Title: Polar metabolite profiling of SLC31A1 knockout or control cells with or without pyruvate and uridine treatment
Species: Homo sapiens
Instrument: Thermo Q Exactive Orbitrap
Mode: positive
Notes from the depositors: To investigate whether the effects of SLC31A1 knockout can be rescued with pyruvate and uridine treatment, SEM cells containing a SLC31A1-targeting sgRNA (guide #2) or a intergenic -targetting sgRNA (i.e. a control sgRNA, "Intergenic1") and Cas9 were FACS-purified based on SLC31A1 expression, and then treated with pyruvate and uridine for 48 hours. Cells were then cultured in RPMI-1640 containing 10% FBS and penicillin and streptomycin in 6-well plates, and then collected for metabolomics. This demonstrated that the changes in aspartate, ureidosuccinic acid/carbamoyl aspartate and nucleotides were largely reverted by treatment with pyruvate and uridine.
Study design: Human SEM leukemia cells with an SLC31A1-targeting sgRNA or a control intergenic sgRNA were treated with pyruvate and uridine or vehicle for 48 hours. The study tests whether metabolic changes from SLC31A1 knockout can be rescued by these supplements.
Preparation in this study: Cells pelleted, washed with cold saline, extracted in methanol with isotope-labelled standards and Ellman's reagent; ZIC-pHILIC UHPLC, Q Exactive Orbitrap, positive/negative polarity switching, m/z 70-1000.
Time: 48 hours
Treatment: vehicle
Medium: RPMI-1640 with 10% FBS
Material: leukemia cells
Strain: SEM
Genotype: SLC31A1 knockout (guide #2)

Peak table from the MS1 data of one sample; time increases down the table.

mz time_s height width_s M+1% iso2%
257.065 246 2.7e5 59 - -
257.055 246 6.6e4 15 - -
187.071 246 5.2e4 27 - -
237.169 246 4.7e4 27 - -
137.059 246 3.9e4 18 - -
257.112 246 3.9e4 16 - -
116.070 246 3.7e4 37 - -
117.085 248 2.1e5 6 - -
214.118 248 3.9e4 27 - -
185.165 248 3.5e4 19 - -
213.082 249 3.7e4 24 - -
351.081 249 3.0e4 24 - -
347.107 250 5.0e4 28 - -
217.082 250 4.0e4 29 - -
438.376 250 3.7e4 24 - -
446.110 250 3.5e4 44 - -
170.045 250 2.9e4 13 - -
262.201 252 4.6e4 18 - -
179.064 252 3.4e4 81 - -
286.092 253 1.8e5 27 20 -
89.995 253 1.6e5 41 - -
148.087 253 9.3e4 16 - -
152.090 253 3.9e4 37 - -
283.092 253 3.8e4 12 - -
90.547 253 3.6e4 9 - -
215.102 255 3.6e5 63 - -
413.993 255 2.7e5 19 - -
203.055 255 2.6e5 44 - -
184.108 255 1.5e5 22 - -
252.098 255 5.8e4 24 - -
870.939 255 5.5e4 28 88 -
215.139 255 4.9e4 46 - -
306.081 255 4.7e4 55 - -
188.055 255 4.4e4 24 - -
744.550 255 4.4e4 43 - -
193.159 255 3.4e4 35 - -
160.133 255 3.3e4 47 - -
330.117 255 3.2e4 21 - -
310.110 255 3.2e4 31 - -
414.034 256 1.8e5 37 - -
210.134 256 5.2e4 22 - -
147.055 256 4.8e4 90 - -
753.552 256 3.9e4 24 - -
454.053 256 3.6e4 9 - -
140.082 256 3.2e4 13 - -
172.097 256 2.9e4 43 - -
202.107 258 1.2e5 99 - -
442.036 258 1.2e5 22 - -
576.002 258 9.1e4 25 - -
298.102 258 5.5e4 52 - -
790.552 258 5.5e4 44 - -
218.138 258 4.7e4 41 - -
272.076 258 4.2e4 24 - -
123.080 258 4.1e4 59 - -
784.577 258 4.0e4 25 - -
157.133 258 3.1e4 13 - -
128.034 259 6.8e4 25 - -
228.232 259 4.0e4 29 - -
482.404 259 3.2e4 22 - -
90.547 259 3.0e4 7 - -
904.585 261 4.0e4 16 - -
200.103 261 3.9e4 53 - -
124.021 261 3.2e4 18 - -
796.613 261 3.2e4 13 - -
126.074 261 3.1e4 16 - -
249.108 261 3.0e4 13 - -
256.082 261 2.9e4 41 - -
414.235 262 5.1e4 24 - -
115.069 262 4.5e4 21 - -
115.086 262 3.2e4 10 - -
210.043 264 8.5e4 46 - -
808.578 264 5.5e4 28 - -
365.089 264 4.7e4 52 - -
394.287 264 3.8e4 32 - -
180.065 264 3.6e4 33 - -
246.097 265 4.5e4 35 - -
403.003 265 3.8e4 35 - -
492.985 265 3.1e4 30 - -
158.117 267 1.4e5 27 - -
212.103 268 2.9e5 21 11 -
184.097 268 5.6e4 87 - -
264.078 268 4.0e4 25 - -
704.572 268 3.5e4 21 - -
457.143 270 3.9e4 22 - -
167.093 270 3.3e4 16 - -
810.033 271 9.5e4 32 - -
413.959 271 5.7e4 13 - -
225.196 271 4.3e4 27 - -
241.155 273 1.2e5 41 - -
217.070 273 7.6e4 102 - -
229.154 273 3.9e4 41 - -
413.993 274 3.0e5 15 - -
124.087 274 2.0e5 10 - -
187.180 274 1.8e5 21 - -
810.002 274 1.5e5 18 - -
230.113 274 1.4e5 27 - -
413.780 274 8.2e4 47 - -
110.060 274 3.3e4 41 - -
245.095 274 3.2e4 30 - -
192.138 274 3.0e4 40 - -
